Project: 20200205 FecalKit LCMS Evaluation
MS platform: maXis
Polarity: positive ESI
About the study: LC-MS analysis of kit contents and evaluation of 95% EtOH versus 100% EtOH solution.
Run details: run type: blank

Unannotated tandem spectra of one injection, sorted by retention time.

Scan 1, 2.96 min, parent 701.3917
Product m/z	I(rel)
178.9242	0.10
221.0666	0.15
250.8618	0.13
344.8898	0.10
356.3717	0.12
356.7463	0.09
531.0455	0.10
558.9338	0.11
576.2626	0.12
586.8189	0.11
593.9703	0.17
644.0106	1.00
645.0139	0.14
701.4012	0.30

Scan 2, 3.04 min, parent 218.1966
Product m/z	I(rel)
130.9748	0.12
132.9013	0.14
136.8983	0.14
154.9526	0.25
173.0189	0.12
174.0185	0.12
176.9908	0.39
179.0125	0.12
193.9170	0.20
194.9939	0.20
195.9467	0.14
201.0910	0.13
208.9152	0.12
218.1947	1.00

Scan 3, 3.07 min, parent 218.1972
Product m/z	I(rel)
84.9313	0.58
88.9237	0.36
99.0137	0.44
129.9542	0.43
151.0266	0.89
152.0900	0.63
176.9882	1.00
187.0692	0.58
188.9019	0.40
190.9487	0.64
194.9623	0.36
195.9732	0.57

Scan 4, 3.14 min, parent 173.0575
Product m/z	I(rel)
84.9299	0.13
87.9840	0.21
89.0108	0.08
97.0766	0.11
97.9622	0.13
102.9444	0.11
103.9827	0.12
130.9424	0.14
131.9051	0.61
131.9790	1.00
133.9042	0.09
149.9919	0.37
162.8962	0.14
173.0564	0.64

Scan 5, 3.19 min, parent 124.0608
Product m/z	I(rel)
80.9679	0.06
81.9080	0.08
83.0288	0.08
113.9383	0.18
124.0621	1.00

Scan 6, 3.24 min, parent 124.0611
Product m/z	I(rel)
83.0289	0.10
84.9289	0.15
105.9800	0.06
108.9880	0.08
109.9143	0.09
113.9393	0.05
124.0617	1.00

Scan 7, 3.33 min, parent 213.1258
Product m/z	I(rel)
76.9733	0.12
84.9291	0.16
125.9627	1.00
127.0054	0.09
131.9059	0.10
140.8921	0.09
143.9755	0.17
154.8930	0.11
168.9545	0.08
177.9823	0.08
182.9708	0.10
183.0245	0.13
189.9428	0.11
213.1243	0.37

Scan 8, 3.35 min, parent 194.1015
Product m/z	I(rel)
107.0238	0.08
107.9335	0.08
109.0779	0.08
134.9749	0.09
135.0207	0.28
136.9947	0.09
137.0741	0.10
153.9261	0.09
156.0399	0.10
160.9607	0.12
164.9656	0.08
171.0326	0.08
186.9705	0.08
194.1015	1.00

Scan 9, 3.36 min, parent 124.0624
Product m/z	I(rel)
83.0294	0.18
84.9273	0.13
99.9210	0.15
103.9799	0.07
109.0305	0.08
113.9356	0.09
124.0615	1.00

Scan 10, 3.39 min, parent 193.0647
Product m/z	I(rel)
84.9297	0.56
95.0597	0.82
98.9465	0.68
107.9330	0.63
128.9205	0.48
148.9694	0.53
150.9891	0.53
151.0237	0.74
151.9155	1.00
152.9226	0.48
152.9397	0.52
152.9917	0.52
164.9670	0.52
173.0036	0.60

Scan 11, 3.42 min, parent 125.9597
Product m/z	I(rel)
84.9296	1.00
102.9408	0.13
106.0004	0.06
116.9451	0.04

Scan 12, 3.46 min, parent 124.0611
Product m/z	I(rel)
80.9704	0.06
83.0279	0.03
84.9306	0.21
90.9210	0.04
91.0044	0.08
115.9114	0.05
115.9369	0.03
124.0614	1.00

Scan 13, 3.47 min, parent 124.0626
Product m/z	I(rel)
84.9316	0.08
102.9232	0.03
113.9348	0.02
124.0618	1.00

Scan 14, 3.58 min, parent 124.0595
Product m/z	I(rel)
84.9309	0.03
85.9718	0.03
99.9217	0.05
102.9437	0.02
105.9761	0.03
113.9376	0.02
121.9939	0.03
122.0705	0.03
124.0612	1.00

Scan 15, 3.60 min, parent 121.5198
Product m/z	I(rel)
78.9533	0.65
81.9854	0.70
86.9433	0.44
88.9778	0.27
97.9611	0.64
99.9213	0.48
106.9910	0.59
107.0784	1.00
110.0065	0.50
113.9358	0.98
119.9873	0.68

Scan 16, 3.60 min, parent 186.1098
Product m/z	I(rel)
74.9947	0.24
84.9324	0.19
90.0110	0.13
99.0334	0.15
116.9026	0.13
127.0688	0.41
136.9307	0.13
143.9724	0.21
145.0818	0.65
147.0450	0.15
150.9483	0.16
154.9956	0.12
162.9786	0.12
163.0971	1.00

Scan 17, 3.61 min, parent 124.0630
Product m/z	I(rel)
80.9814	0.04
84.9297	0.16
124.0615	1.00

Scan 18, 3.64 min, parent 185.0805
Product m/z	I(rel)
74.9942	0.18
84.9291	0.14
101.9226	0.13
101.9453	0.11
103.0319	0.12
127.0688	0.30
143.9725	0.11
144.9695	0.17
145.0822	0.51
161.0253	0.14
163.0930	1.00
175.9156	0.12
179.9977	0.13
181.1073	0.11

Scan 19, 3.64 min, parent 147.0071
Product m/z	I(rel)
80.9628	0.05
84.9272	0.05
105.9735	0.24
123.9896	1.00
133.9886	0.07
134.9357	0.12
134.9840	0.05
136.0204	0.07
147.0086	0.40

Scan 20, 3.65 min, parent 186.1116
Product m/z	I(rel)
84.9293	0.18
98.9400	0.06
99.0336	0.06
107.0256	0.07
127.0667	0.12
128.0687	0.15
143.9762	0.11
144.9491	0.07
145.0831	0.20
163.0953	1.00
164.0975	0.07
171.9797	0.08
181.1043	0.13
186.1108	0.25

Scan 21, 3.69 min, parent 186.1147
Product m/z	I(rel)
74.9923	0.29
84.9297	0.39
100.9395	0.14
104.0296	0.12
108.0278	0.10
111.0301	0.17
119.9429	0.13
127.0692	0.51
141.9384	0.10
145.0829	0.47
163.0951	1.00
174.9506	0.12
181.1084	0.27
181.9570	0.11

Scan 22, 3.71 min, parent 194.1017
Product m/z	I(rel)
116.9751	0.14
119.0598	0.07
130.9792	0.18
135.0208	0.39
139.9102	0.08
153.9370	0.09
153.9679	0.07
156.9973	0.10
162.0417	0.09
163.0471	0.07
163.9775	0.11
175.0209	0.13
178.9980	0.09
194.0994	1.00

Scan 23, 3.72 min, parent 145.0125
Product m/z	I(rel)
74.9932	0.07
84.9316	0.22
90.9579	0.08
98.0215	0.10
98.9585	0.06
99.0152	0.11
103.9836	0.48
118.0438	0.07
121.9358	0.05
121.9949	1.00
123.9919	0.08
124.9658	0.09
145.0150	0.07

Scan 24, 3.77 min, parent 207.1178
Product m/z	I(rel)
84.9317	0.18
95.0574	0.09
113.9681	0.10
125.9600	0.25
130.9763	0.09
142.0061	0.11
145.0376	0.10
160.9769	0.10
177.9673	0.10
178.8661	0.09
184.0169	0.12
184.0648	0.10
189.0847	0.12
207.1177	1.00

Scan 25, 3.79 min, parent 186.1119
Product m/z	I(rel)
74.9943	0.14
84.9297	0.18
89.0076	0.06
99.0320	0.12
117.9542	0.06
127.0702	0.12
144.9668	0.08
145.0819	0.45
145.9045	0.18
146.0780	0.10
163.0948	1.00
165.0933	0.06
181.1066	0.15
186.1089	0.14

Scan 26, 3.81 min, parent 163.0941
Product m/z	I(rel)
84.9284	0.64
101.0065	0.33
108.9942	0.55
116.9050	0.33
116.9457	0.31
118.9869	0.26
119.0592	0.24
127.0683	0.44
128.0251	0.31
132.0123	0.46
137.0327	1.00
140.0399	0.68
140.9817	0.73
145.0785	0.39

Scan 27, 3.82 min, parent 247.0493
Product m/z	I(rel)
84.9249	0.10
118.9193	0.10
118.9959	0.10
124.0608	1.00
140.9733	0.10
149.9706	0.11
183.0037	0.13
184.9180	0.11
196.8796	0.11
199.9624	0.11
201.0433	0.16
204.9364	0.15
206.9138	0.15
241.0912	0.19

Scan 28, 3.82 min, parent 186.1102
Product m/z	I(rel)
74.9950	0.21
84.9305	0.26
105.9072	0.11
122.9924	0.14
127.0696	0.26
128.0733	0.19
143.9741	0.41
144.8976	0.12
145.0793	0.57
154.0146	0.12
163.0968	1.00
164.0956	0.16
182.1122	0.23
186.1084	0.24

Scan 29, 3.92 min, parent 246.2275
Product m/z	I(rel)
88.0477	0.12
124.0608	0.42
130.9771	0.11
165.0975	0.10
178.8839	0.10
201.9295	0.10
211.0076	0.18
212.1296	0.11
222.8828	0.11
223.0569	0.12
224.0106	0.10
227.1355	0.10
238.0899	0.11
246.2282	1.00

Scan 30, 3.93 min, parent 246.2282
Product m/z	I(rel)
115.0082	0.04
124.0618	0.24
130.9757	0.05
131.9086	0.03
144.9225	0.03
148.9922	0.04
149.0689	0.04
165.0942	0.05
193.9550	0.05
209.9606	0.03
214.9727	0.03
221.9117	0.04
229.2243	0.05
246.2277	1.00

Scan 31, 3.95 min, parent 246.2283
Product m/z	I(rel)
88.0481	0.03
106.0613	0.03
122.9685	0.01
124.0632	0.14
153.0768	0.01
188.0469	0.01
200.1742	0.01
202.2000	0.02
202.9330	0.01
206.1292	0.02
208.0991	0.01
227.1714	0.04
228.2203	0.02
246.2285	1.00

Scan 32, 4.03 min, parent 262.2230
Product m/z	I(rel)
130.8657	0.82
134.9389	0.52
168.9548	0.75
204.8932	0.59
210.9805	0.47
214.1956	1.00
220.1020	0.51
221.8985	0.47
222.9091	0.57
238.9327	0.69
241.0741	0.64
241.9433	0.47
244.2274	0.46
255.9752	0.55

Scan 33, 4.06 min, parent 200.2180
Product m/z	I(rel)
116.1155	0.14
122.0769	0.07
123.0537	0.10
128.9261	0.14
140.0016	0.06
150.0507	0.13
156.1121	0.08
157.9775	0.07
161.0162	0.08
168.9474	0.08
170.9440	0.11
181.9627	0.10
194.8929	0.09
200.2189	1.00

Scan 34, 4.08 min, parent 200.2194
Product m/z	I(rel)
80.9169	0.04
117.9695	0.07
138.9484	0.05
140.9369	0.06
141.9081	0.06
142.9060	0.07
156.9885	0.05
158.9480	0.08
174.9501	0.05
175.9716	0.06
176.9583	0.07
177.0117	0.08
181.9650	0.09
200.2209	1.00

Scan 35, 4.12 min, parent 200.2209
Product m/z	I(rel)
85.0354	0.09
113.0335	0.07
116.9623	0.08
117.9081	0.05
158.9404	0.17
160.9324	0.09
169.0551	0.09
176.9558	0.17
180.9007	0.08
188.9039	0.10
200.2189	1.00

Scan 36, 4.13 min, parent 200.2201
Product m/z	I(rel)
112.0511	0.07
122.9268	0.07
126.9579	0.07
128.9255	0.08
157.9820	0.08
158.9395	0.07
159.9428	0.08
163.1228	0.08
168.9464	0.09
174.9930	0.07
176.9574	0.18
177.0650	0.07
186.9487	0.07
200.2212	1.00

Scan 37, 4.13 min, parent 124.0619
Product m/z	I(rel)
84.9289	0.07
113.9347	0.06
115.9386	0.05
124.0611	1.00

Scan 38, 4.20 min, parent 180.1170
Product m/z	I(rel)
84.9301	0.22
119.9237	0.09
122.9217	0.09
134.9185	0.16
140.9379	0.11
145.0268	0.05
155.9656	0.12
156.0059	0.06
158.0715	0.07
160.9624	0.08
162.9860	0.08
176.9886	0.07
180.1162	1.00

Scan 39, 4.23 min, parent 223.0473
Product m/z	I(rel)
79.0883	0.08
140.9361	0.08
147.8966	0.08
149.0698	0.08
154.9458	0.09
176.9642	0.14
182.9711	0.09
189.0050	0.09
190.9825	0.36
199.9886	0.08
207.0157	1.00
208.0117	0.30
221.0578	0.08
223.0488	0.81

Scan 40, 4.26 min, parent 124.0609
Product m/z	I(rel)
81.9799	0.05
96.9987	0.05
99.9177	0.04
124.0624	1.00

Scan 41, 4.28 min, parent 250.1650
Product m/z	I(rel)
120.9672	0.07
133.9464	0.09
144.9942	0.08
148.9933	0.09
155.9816	0.08
183.9803	0.09
187.9325	0.08
205.9561	0.11
207.0486	0.08
209.1059	0.09
218.9331	0.08
227.9462	0.08
228.9444	0.08
250.1632	1.00

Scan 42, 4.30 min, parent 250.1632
Product m/z	I(rel)
130.9761	0.11
158.9044	0.11
170.8339	0.12
178.8694	0.09
183.9865	0.10
205.0442	0.14
208.9560	0.12
214.9563	0.10
219.9417	0.14
226.9413	0.14
227.9562	0.12
232.8397	0.11
237.9602	0.13
250.1610	1.00

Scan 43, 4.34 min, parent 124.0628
Product m/z	I(rel)
84.9302	0.08
102.9412	0.05
106.0209	0.06
113.9379	0.10
124.0631	1.00

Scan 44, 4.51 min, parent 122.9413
Product m/z	I(rel)
80.0169	0.54
83.0263	0.50
93.8994	0.44
99.9173	0.37
105.0440	0.46
106.0447	0.57
109.9225	0.50
113.9380	1.00
121.0613	0.44

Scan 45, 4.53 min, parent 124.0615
Product m/z	I(rel)
100.0026	0.04
103.9784	0.05
124.0615	1.00

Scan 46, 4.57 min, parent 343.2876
Product m/z	I(rel)
76.9740	0.04
97.0364	0.04
181.0670	0.03
212.9735	0.03
240.2185	1.00
241.2202	0.18
343.2849	0.13

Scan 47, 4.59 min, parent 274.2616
Product m/z	I(rel)
99.9620	0.02
142.1020	0.02
152.9272	0.03
162.8980	0.03
190.9321	0.03
193.9595	0.02
194.8431	0.03
206.9057	0.02
215.0029	0.02
227.9453	0.04
229.0808	0.02
235.0301	0.02
256.2469	0.10
274.2614	1.00

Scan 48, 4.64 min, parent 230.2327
Product m/z	I(rel)
98.9454	0.05
125.9608	0.06
136.9191	0.04
142.9443	0.05
143.9775	0.07
169.9195	0.06
187.8925	0.04
195.1101	0.08
197.0789	0.06
201.8696	0.07
209.0709	0.07
212.2206	0.05
214.0439	0.08
230.2343	1.00

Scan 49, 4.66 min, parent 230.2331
Product m/z	I(rel)
84.9324	0.14
85.0696	0.06
109.0802	0.07
131.9796	0.07
159.9242	0.07
160.9895	0.08
171.0443	0.07
172.9679	0.07
183.9420	0.07
193.9175	0.08
202.0261	0.06
212.2219	0.08
221.0953	0.06
230.2314	1.00

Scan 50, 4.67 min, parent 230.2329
Product m/z	I(rel)
80.9183	0.06
105.0410	0.09
115.9305	0.05
128.8704	0.05
164.9566	0.06
173.0027	0.05
176.9524	0.05
186.9379	0.06
191.8944	0.06
199.0809	0.06
200.0927	0.05
209.0340	0.05
212.2264	0.07
230.2328	1.00

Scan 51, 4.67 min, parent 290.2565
Product m/z	I(rel)
90.9473	0.14
127.0524	0.11
133.0058	0.10
140.9912	0.12
158.0676	0.10
160.8989	0.10
188.8811	0.14
220.9225	0.15
221.9129	0.11
242.2280	0.21
242.8985	0.14
264.0838	0.11
271.1983	0.10
290.2558	1.00

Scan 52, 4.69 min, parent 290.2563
Product m/z	I(rel)
164.8517	0.07
164.9086	0.09
166.9152	0.08
168.9405	0.07
206.8759	0.07
241.1745	0.07
242.2324	0.20
250.7863	0.07
250.9263	0.10
252.9129	0.07
272.2459	0.07
280.8899	0.08
288.2842	0.08
290.2581	1.00

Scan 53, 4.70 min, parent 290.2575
Product m/z	I(rel)
122.0542	0.07
179.0913	0.06
202.9731	0.07
220.9176	0.06
234.9854	0.06
242.2336	0.24
243.2385	0.13
260.8978	0.06
262.9131	0.06
271.1212	0.06
272.2464	0.06
284.8163	0.07
287.1076	0.09
290.2579	1.00

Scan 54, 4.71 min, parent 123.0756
Product m/z	I(rel)
81.9087	0.35
83.0267	0.26
98.9896	0.30
99.9194	0.30
105.0436	0.33
109.9202	0.26
113.9372	1.00
113.9583	0.28
114.9376	0.15
115.9200	0.27
120.0560	0.17
123.0745	0.29

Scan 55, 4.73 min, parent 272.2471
Product m/z	I(rel)
86.0302	0.57
102.0661	0.70
111.0520	0.75
187.9138	0.52
196.8776	0.65
211.9516	0.60
212.9271	0.52
215.9978	0.51
227.8882	0.52
241.0859	0.74
245.0803	0.62
253.0660	0.51
254.2320	1.00
272.2460	0.88

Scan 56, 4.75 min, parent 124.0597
Product m/z	I(rel)
82.9073	0.02
83.0267	0.08
84.9302	0.10
107.9210	0.03
109.9171	0.03
113.9389	0.14
124.0618	1.00

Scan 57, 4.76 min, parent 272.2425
Product m/z	I(rel)
86.0317	0.15
130.9749	0.14
143.0052	0.14
151.0499	0.16
158.9075	0.14
201.8426	0.13
210.1122	0.14
216.9777	0.17
221.9677	0.18
230.9816	0.15
244.9906	0.16
254.2359	0.79
255.2303	0.21
272.2419	1.00

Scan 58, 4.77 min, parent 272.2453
Product m/z	I(rel)
80.9173	0.18
156.0522	0.18
162.8866	0.22
167.0182	0.19
181.1157	0.18
206.9088	0.22
214.1656	0.18
220.8807	0.13
226.8885	0.16
226.9752	0.20
235.0669	0.16
237.9033	0.14
254.2384	1.00
255.2437	0.17

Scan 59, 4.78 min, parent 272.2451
Product m/z	I(rel)
99.9593	0.17
131.9495	0.17
142.8829	0.16
155.9214	0.18
156.8690	0.18
180.9686	0.20
185.1005	0.18
206.0690	0.19
206.8886	0.17
251.9292	0.17
254.2318	1.00
255.2346	0.24
256.2510	0.30
272.2417	0.59

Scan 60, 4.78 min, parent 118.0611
Product m/z	I(rel)
76.8978	0.14
118.0603	1.00

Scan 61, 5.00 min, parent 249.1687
Product m/z	I(rel)
102.9404	0.08
116.0287	0.09
124.0631	0.11
125.0657	0.10
128.9328	0.06
138.0812	0.09
151.0499	0.07
178.8708	0.07
179.0359	0.07
205.0212	0.08
208.9923	0.07
231.0615	0.08
236.0543	0.07
249.1677	1.00

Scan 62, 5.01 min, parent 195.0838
Product m/z	I(rel)
95.0200	0.32
123.0174	0.26
137.0325	0.35
153.0006	0.32
153.9295	0.28
154.9438	0.25
156.9910	0.27
162.0340	0.26
167.0479	0.93
170.9531	0.26
171.9335	0.24
177.0107	0.39
181.9661	0.26
195.0812	1.00

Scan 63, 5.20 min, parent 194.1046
Product m/z	I(rel)
107.9333	0.37
123.0592	0.26
126.9336	0.25
134.9433	0.25
135.0205	1.00
135.9388	0.22
145.0284	0.27
151.9154	0.22
152.9188	0.17

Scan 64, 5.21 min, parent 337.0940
Product m/z	I(rel)
80.9138	0.09
140.0526	0.14
184.9487	0.10
186.0181	0.10
196.9112	0.13
250.0302	0.09
283.8775	0.10
286.9053	0.11
294.9221	0.09
300.8660	0.13
321.1249	0.09
335.1712	0.13
335.2059	0.09
337.0932	1.00

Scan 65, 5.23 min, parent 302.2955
Product m/z	I(rel)
106.0584	0.74
125.0721	0.76
135.0916	0.89
143.9697	0.67
158.9716	0.78
179.9393	0.93
196.9016	1.00
232.1667	0.65
237.9825	0.67
255.0111	0.85
263.9191	1.00
285.1635	0.76
287.0765	0.70
292.8530	0.85

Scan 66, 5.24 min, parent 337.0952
Product m/z	I(rel)
138.0208	0.13
144.9942	0.12
193.1076	0.17
209.9091	0.13
277.8795	0.20
281.9593	0.12
294.0037	0.13
310.0414	0.12
317.0988	0.11
318.8731	0.21
335.1715	0.13
335.2090	0.19
335.2550	0.18
337.0982	1.00

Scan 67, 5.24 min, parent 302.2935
Product m/z	I(rel)
106.0608	0.13
130.9765	0.07
136.9829	0.06
189.0846	0.08
203.0909	0.07
204.9398	0.06
204.9582	0.06
213.8602	0.08
214.0228	0.06
222.9952	0.08
251.9326	0.06
254.8986	0.06
260.9219	0.06
302.2950	1.00

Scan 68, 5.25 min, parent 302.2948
Product m/z	I(rel)
123.0171	0.06
188.0354	0.05
193.9656	0.06
196.9935	0.05
239.1486	0.07
250.9929	0.05
267.1356	0.05
268.1654	0.07
271.9149	0.05
273.9319	0.06
274.0587	0.05
286.9191	0.05
300.2166	0.05
302.2949	1.00

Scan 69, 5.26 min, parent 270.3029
Product m/z	I(rel)
84.9303	0.10
107.0579	0.14
108.0529	0.09
140.8900	0.09
148.0613	0.16
153.0677	0.14
160.9049	0.10
172.9708	0.10
180.9985	0.12
182.9267	0.10
217.1763	0.10
237.8981	0.17
255.9189	0.10
270.3027	1.00

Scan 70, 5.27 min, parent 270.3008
Product m/z	I(rel)
137.0343	0.12
160.0340	0.10
164.0497	0.09
184.1900	0.10
186.2045	0.21
191.9425	0.09
203.7933	0.09
213.0673	0.09
227.9535	0.09
247.9161	0.12
253.1772	0.09
263.1275	0.10
264.9437	0.09
270.3038	1.00

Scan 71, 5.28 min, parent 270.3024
Product m/z	I(rel)
80.9163	0.18
97.0742	0.07
130.9758	0.07
138.9480	0.08
146.0809	0.09
149.0750	0.09
186.1998	0.15
225.9627	0.07
230.0742	0.08
242.9385	0.09
251.1438	0.08
253.1218	0.07
254.2367	0.07
270.3015	1.00

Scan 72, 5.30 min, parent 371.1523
Product m/z	I(rel)
96.9500	0.13
121.9595	0.12
123.0474	0.12
126.9783	0.12
203.9315	0.13
227.9015	0.13
263.8615	0.11
304.1130	0.16
311.9322	0.12
313.0682	0.14
329.0007	0.14
334.0665	0.10
334.6887	0.13
371.1544	1.00

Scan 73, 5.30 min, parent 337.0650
Product m/z	I(rel)
138.9930	0.07
166.9596	0.07
201.1198	0.07
226.8943	0.14
228.8876	0.07
256.8702	0.07
258.8621	0.07
283.1901	0.07
302.9211	0.09
305.0052	0.07
312.9092	0.09
321.1231	0.08
335.2891	0.07
337.0657	1.00

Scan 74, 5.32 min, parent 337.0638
Product m/z	I(rel)
181.0078	0.09
182.8705	0.09
192.9078	0.09
194.0856	0.11
197.8940	0.09
246.0446	0.10
265.9334	0.09
280.0108	0.09
280.9051	0.08
295.1898	0.09
302.9555	0.11
318.0034	0.09
335.2136	0.24
337.0662	1.00

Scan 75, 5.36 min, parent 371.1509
Product m/z	I(rel)
147.0376	0.12
220.9196	0.10
229.9162	0.17
239.0000	0.09
239.9489	0.12
328.9844	0.11
333.3785	0.10
336.0925	0.11
344.7625	0.12
349.9696	0.12
356.0176	0.13
356.3225	0.10
358.0038	0.15
371.1557	1.00

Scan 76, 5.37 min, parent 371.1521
Product m/z	I(rel)
113.0358	0.43
117.9726	0.43
222.9336	0.43
231.9033	0.46
232.9403	0.53
265.1667	0.45
270.9020	0.47
279.0861	0.44
291.9083	0.51
315.0562	0.56
329.0121	0.77
340.1516	0.43
351.8708	0.46
360.0004	1.00

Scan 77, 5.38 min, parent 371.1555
Product m/z	I(rel)
182.9516	0.09
184.9853	0.09
215.9798	0.08
256.0618	0.09
274.9188	0.09
292.8926	0.08
298.9165	0.09
320.9107	0.09
328.2085	0.10
335.8596	0.09
348.9992	0.34
362.3997	0.08
369.1968	0.09
371.1545	1.00

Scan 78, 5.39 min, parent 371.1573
Product m/z	I(rel)
131.0617	0.08
134.0174	0.07
214.9971	0.06
249.8997	0.06
249.9577	0.07
271.0528	0.09
300.8677	0.07
302.0013	0.06
312.0291	0.08
331.0691	0.06
335.0948	0.06
348.9904	0.07
360.0068	0.07
371.1562	1.00

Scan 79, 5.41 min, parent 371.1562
Product m/z	I(rel)
113.0312	0.09
137.0758	0.14
152.8602	0.09
153.0045	0.09
171.9329	0.09
203.0911	0.10
235.9067	0.10
270.9588	0.12
314.1061	0.10
342.1601	0.11
342.7204	0.11
346.0472	0.13
369.1886	0.15
371.1556	1.00

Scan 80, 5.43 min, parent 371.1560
Product m/z	I(rel)
186.9085	0.17
236.9133	0.15
240.9658	0.13
246.9066	0.15
279.1768	0.18
296.9282	0.15
319.6678	0.18
327.9927	0.23
328.1321	0.13
343.8029	0.13
349.2222	0.15
353.2173	0.15
368.6949	0.16
371.1569	1.00

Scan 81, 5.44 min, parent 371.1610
Product m/z	I(rel)
100.9659	0.44
136.0288	0.46
139.0588	0.59
216.9855	1.00
241.1295	0.60
261.1612	0.52
279.8778	0.44
288.9815	0.84
323.1040	0.44
324.8894	0.48
328.9902	0.48
348.9939	0.52
352.2871	0.48
353.1213	0.48

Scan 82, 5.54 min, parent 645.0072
Product m/z	I(rel)
119.0552	0.53
128.9297	0.54
156.9951	0.51
198.9956	0.53
256.0146	0.82
371.1547	1.00
450.8545	0.53
460.0142	0.65
488.0056	0.54
532.8320	0.57
535.2415	0.65
574.8604	0.68
596.1107	0.88
645.0072	0.97

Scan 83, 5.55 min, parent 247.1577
Product m/z	I(rel)
94.9968	0.08
124.0616	1.00
125.0633	0.17
125.9594	0.08
128.9254	0.10
141.9701	0.09
149.0726	0.14
150.0828	0.11
154.8691	0.10
165.0953	0.12
196.0582	0.10
212.1314	0.16
216.9037	0.10
221.1312	0.09

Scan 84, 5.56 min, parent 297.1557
Product m/z	I(rel)
138.9663	0.14
148.8703	0.14
190.8588	0.14
190.8811	0.16
197.9285	0.13
203.1636	0.14
207.8826	0.17
207.9873	0.12
222.9588	0.15
237.1734	0.13
267.2070	0.14
286.8754	0.14
295.1110	0.17
297.1582	1.00

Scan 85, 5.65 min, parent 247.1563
Product m/z	I(rel)
80.9168	0.06
83.0294	0.06
84.9301	0.08
107.0325	0.07
124.0626	1.00
130.9769	0.08
160.9773	0.07
185.0304	0.12
190.9727	0.07
207.9464	0.07
215.0889	0.10
221.1372	0.09
225.0592	0.09
233.0334	0.08

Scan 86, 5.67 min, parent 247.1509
Product m/z	I(rel)
111.0532	0.07
124.0625	1.00
165.0934	0.08
168.9247	0.07
184.9774	0.09
189.8454	0.09
191.9233	0.07
201.1065	0.09
209.9671	0.07
211.9844	0.08
221.1346	0.07
222.1278	0.08
228.9611	0.08
247.1537	0.12

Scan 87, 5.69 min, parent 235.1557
Product m/z	I(rel)
99.9600	0.23
112.9652	0.09
136.9450	0.10
152.0578	0.10
158.9830	0.11
176.9859	0.10
179.1021	0.23
193.9798	0.10
194.9085	0.15
200.0758	0.11
210.9353	0.10
212.9248	0.11
230.9383	0.19
235.1544	1.00

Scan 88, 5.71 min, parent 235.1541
Product m/z	I(rel)
99.9587	0.15
123.0206	0.09
135.0215	0.18
136.0166	0.08
166.9592	0.08
179.0939	0.22
193.9562	0.09
193.9789	0.09
210.9987	0.08
211.9883	0.08
224.9210	0.11
224.9470	0.12
230.9259	0.10
235.1554	1.00

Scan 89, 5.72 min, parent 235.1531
Product m/z	I(rel)
101.9901	0.05
105.0180	0.08
115.0126	0.05
115.9328	0.05
133.9036	0.05
136.9058	0.05
175.1006	0.06
192.9241	0.06
193.9798	0.08
194.9168	0.05
199.2502	0.06
210.9312	0.06
225.0524	0.05
235.1541	1.00

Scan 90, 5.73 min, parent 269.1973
Product m/z	I(rel)
99.0513	0.11
111.0886	0.10
158.8898	0.11
163.0356	0.10
164.0416	0.14
176.0166	0.12
197.0625	0.20
208.9819	0.10
211.0710	0.11
213.0269	0.10
240.0832	0.11
253.2005	0.10
258.9797	0.10
269.1973	1.00

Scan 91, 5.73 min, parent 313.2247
Product m/z	I(rel)
109.0730	0.15
129.0484	0.12
181.8817	0.15
199.0882	0.11
212.9394	0.11
230.9779	0.15
235.9517	0.11
253.1315	0.11
267.9306	0.14
269.0963	0.12
274.1422	0.17
279.1081	0.11
295.2181	0.22
313.2237	1.00
